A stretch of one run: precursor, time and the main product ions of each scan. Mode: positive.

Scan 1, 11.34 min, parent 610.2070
s (over 30%): 355.0706	356.0710
m (5 to 30%): 221.0850	281.0511	357.0687	415.0385
w (up to 5%): 147.0659	222.0857	266.9994	282.0524	358.0683	371.1014	400.9846	489.0545

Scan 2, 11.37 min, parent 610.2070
s (over 30%): 355.0704	356.0708
m (5 to 30%): 221.0850	281.0517	282.0522	357.0685	415.0364
w (up to 5%): 147.0660	222.0848	266.9989	358.0681	371.1021	400.9850	489.0562

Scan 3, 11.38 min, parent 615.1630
s (over 30%): 357.0668	358.0669	359.0663
m (5 to 30%): 223.0831	283.0495	355.0699	356.0699	360.0683

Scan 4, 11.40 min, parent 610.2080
s (over 30%): 355.0702	356.0703
m (5 to 30%): 221.0843	222.0863	281.0515	282.0518	357.0677	415.0359
w (up to 5%): 147.0656	266.9990	358.0681	371.1015	400.9850	489.0548

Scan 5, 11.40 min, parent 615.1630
s (over 30%): 283.2652	356.0707	357.0675	358.0670	359.0687	576.3879
m (5 to 30%): 223.0837

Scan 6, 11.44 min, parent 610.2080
s (over 30%): 355.0707	356.0714
m (5 to 30%): 221.0850	281.0515	357.0686	415.0377
w (up to 5%): 147.0665	222.0865	266.9993	282.0540	358.0690	371.1012	400.9851	489.0555

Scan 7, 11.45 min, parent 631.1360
s (over 30%): 147.0484	269.2542	283.2674	311.2937

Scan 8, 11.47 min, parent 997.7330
s (over 30%): 997.6985
w (up to 5%): 997.6023	997.7937

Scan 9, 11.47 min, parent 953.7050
s (over 30%): 953.6722
w (up to 5%): 953.5164	953.5680	953.7654

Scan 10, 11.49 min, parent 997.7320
s (over 30%): 997.6982
w (up to 5%): 997.5973	997.7973

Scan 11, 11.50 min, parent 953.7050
s (over 30%): 953.6722
w (up to 5%): 953.5120	953.5716	953.7702

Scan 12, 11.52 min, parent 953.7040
s (over 30%): 953.6718
w (up to 5%): 953.4927	953.5627	953.7720	954.0873

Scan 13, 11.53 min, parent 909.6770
s (over 30%): 909.6464
w (up to 5%): 909.5418	909.7415	909.9048	910.0529

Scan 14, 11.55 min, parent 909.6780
s (over 30%): 909.6470
w (up to 5%): 909.5412	909.7471	909.9077	910.0515

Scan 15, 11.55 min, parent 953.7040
s (over 30%): 953.6731
w (up to 5%): 953.4961	953.5632	953.7670

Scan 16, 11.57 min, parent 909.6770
s (over 30%): 909.6470
w (up to 5%): 908.5380	909.4500	909.5455	909.7384

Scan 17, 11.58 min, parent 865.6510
s (over 30%): 474.8271

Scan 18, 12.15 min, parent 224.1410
s (over 30%): 93.0704	165.0559
m (5 to 30%): 79.0537	97.9692	121.0658	165.9111	166.0580	167.9118	168.9505	169.9072	185.9017
w (up to 5%): 122.0710	141.9579	152.9028

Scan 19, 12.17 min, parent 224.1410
s (over 30%): 93.0706	165.0547
m (5 to 30%): 79.0540	97.9695	121.0659	153.9133	165.9144	167.9106	168.9486	185.9009
w (up to 5%): 149.9023	166.0542	166.0647	169.9089

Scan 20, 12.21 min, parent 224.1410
s (over 30%): 93.0710	165.0555
m (5 to 30%): 79.0556	97.9693	121.0663	141.9587	165.9108	166.0578	167.9118	168.9481
w (up to 5%): 91.0556	119.0477	153.9078	169.9071

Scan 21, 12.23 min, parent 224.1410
s (over 30%): 165.0559
m (5 to 30%): 79.0555	93.0707	97.9698	121.0662	166.0578	167.9116
w (up to 5%): 119.0507	153.9133	165.9110	168.9454	185.9025

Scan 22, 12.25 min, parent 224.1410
s (over 30%): 165.0548
m (5 to 30%): 79.0541	93.0706	97.9700	119.0507	121.0653	165.9130	166.0599	167.9117	168.9484
w (up to 5%): 141.9566	153.9125	185.9026

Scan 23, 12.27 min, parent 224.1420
s (over 30%): 93.0701	165.0555
m (5 to 30%): 79.0559	97.9700	121.0658	153.9129	165.9123	166.0586	167.9093	168.9486
w (up to 5%): 58.0663	60.0811	119.0497	141.9592

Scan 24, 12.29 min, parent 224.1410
s (over 30%): 165.0550
m (5 to 30%): 79.0548	93.0705	97.9686	121.0656	165.9138	166.0585	167.9120
w (up to 5%): 60.0814	138.9703	141.9607	153.9138	168.9466

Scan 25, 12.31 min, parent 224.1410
s (over 30%): 93.0709	121.0663	165.0546
m (5 to 30%): 79.0550	153.9109	165.9121	166.0586	167.9102	185.8999
w (up to 5%): 97.9700	141.9595	167.9208	168.9477	169.9060

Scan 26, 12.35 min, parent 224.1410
s (over 30%): 93.0699	165.0558
m (5 to 30%): 79.0533	97.9701	121.0660	166.0581	167.9128
w (up to 5%): 58.0667	141.9591	153.9107	165.9148	168.9473	169.9065

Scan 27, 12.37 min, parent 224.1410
s (over 30%): 93.0708	121.0658	165.0553
m (5 to 30%): 79.0545	97.9691	166.0576	167.9109
w (up to 5%): 119.0498	153.9110	165.9132	168.9467	169.9059	185.9042

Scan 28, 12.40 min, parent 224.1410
s (over 30%): 93.0705	165.0553
m (5 to 30%): 79.0546	97.9689	121.0656	166.0607	167.9126	168.9476
w (up to 5%): 58.0658	60.0807	94.0727	119.0503	165.9135	169.9090

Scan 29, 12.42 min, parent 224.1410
s (over 30%): 121.0658	165.0553
m (5 to 30%): 93.0704	97.9704	122.0691	141.9584	166.0591	167.9115
w (up to 5%): 58.0649	79.0543	119.0466	165.9121	168.9523	169.9081

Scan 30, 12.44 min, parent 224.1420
s (over 30%): 93.0705	121.0661	165.0554
m (5 to 30%): 79.0544	97.9699	165.9111	166.0564	167.9119	168.9493
w (up to 5%): 58.0647	119.0511	141.9596	169.9047	182.9635

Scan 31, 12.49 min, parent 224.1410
s (over 30%): 121.0652	165.0554
m (5 to 30%): 79.0548	93.0706	97.9682	141.9589	165.9127	166.0588	167.9125	169.9060
w (up to 5%): 58.0658	119.0507	153.9091	168.9481

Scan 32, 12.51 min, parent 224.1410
s (over 30%): 93.0701	121.0650	165.0551
m (5 to 30%): 97.9682	101.9502	119.0498	141.9594	165.9120	166.0593	167.9124
w (up to 5%): 79.0554	153.9100	168.9518	169.9057

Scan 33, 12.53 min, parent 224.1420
s (over 30%): 93.0706	121.0654	165.0548
m (5 to 30%): 79.0551	97.9692	119.0507	141.9607	166.0563	167.9129	168.9450
w (up to 5%): 122.0702	153.9137	165.9137	182.9650

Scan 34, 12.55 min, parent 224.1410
s (over 30%): 121.0658	165.0553
m (5 to 30%): 79.0565	93.0706	97.9697	101.9498	166.0591	167.9120
w (up to 5%): 58.0655	91.0552	141.9595	165.9117	168.9499

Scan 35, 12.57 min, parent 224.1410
s (over 30%): 165.0549
m (5 to 30%): 79.0539	93.0702	97.9686	101.9502	121.0656	166.0593	167.9132
w (up to 5%): 94.0735	119.0488	137.9637	141.9589	165.9092	168.9440

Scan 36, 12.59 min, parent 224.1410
s (over 30%): 93.0707	165.0555
m (5 to 30%): 79.0536	97.9684	119.0488	121.0658	141.9573	166.0580	167.9133
w (up to 5%): 58.0641	101.9501	122.0707	165.9122

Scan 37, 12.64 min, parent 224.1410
s (over 30%): 93.0707	121.0659	165.0554
m (5 to 30%): 79.0541	97.9698	153.9115	166.0583	167.9129	185.9017
w (up to 5%): 91.0559	119.0492	137.9678	141.9612	165.9113

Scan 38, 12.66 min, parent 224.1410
s (over 30%): 165.0555
m (5 to 30%): 79.0542	93.0713	97.9702	119.0494	121.0658	165.9135	166.0579	167.9108
w (up to 5%): 58.0664	60.0817	122.0669	153.9135	168.9496

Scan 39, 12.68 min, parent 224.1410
s (over 30%): 93.0707	121.0658	165.0555
m (5 to 30%): 58.0646	79.0540	97.9684	119.0489	165.9120	166.0561	167.9116
w (up to 5%): 60.0817	101.9527	153.9136	166.0651

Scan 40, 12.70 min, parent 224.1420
s (over 30%): 93.0707	165.0549
m (5 to 30%): 79.0550	101.9497	121.0654	141.9592	153.9116	166.0601	167.9125	168.9501
w (up to 5%): 58.0655	60.0819	97.9691	119.0492

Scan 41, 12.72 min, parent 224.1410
s (over 30%): 93.0705	121.0650	165.0555
m (5 to 30%): 79.0536	97.9705	165.9129	166.0574	167.9123	168.9480
w (up to 5%): 60.0812	91.0525	119.0494	122.0690	141.9592

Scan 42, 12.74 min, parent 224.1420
s (over 30%): 93.0699	165.0549
m (5 to 30%): 97.9698	121.0651	166.0579	167.9145
w (up to 5%): 58.0656	79.0551	101.9517	119.0495	122.0679	141.9601	165.9106	169.9065

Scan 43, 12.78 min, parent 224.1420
s (over 30%): 93.0704	165.0553
m (5 to 30%): 79.0550	97.9696	121.0650	141.9598	165.9125	166.0588	167.9113
w (up to 5%): 58.0649	101.9498	119.0507	137.9640	153.9129

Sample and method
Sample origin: Camellia sinensis
Study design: Interlaboratory comparison of untargeted mass spectrometry data on green tea samples. Tea samples were each analysed in triplicate to assess sources of variability between labs and instruments.
Material: green tea
Study: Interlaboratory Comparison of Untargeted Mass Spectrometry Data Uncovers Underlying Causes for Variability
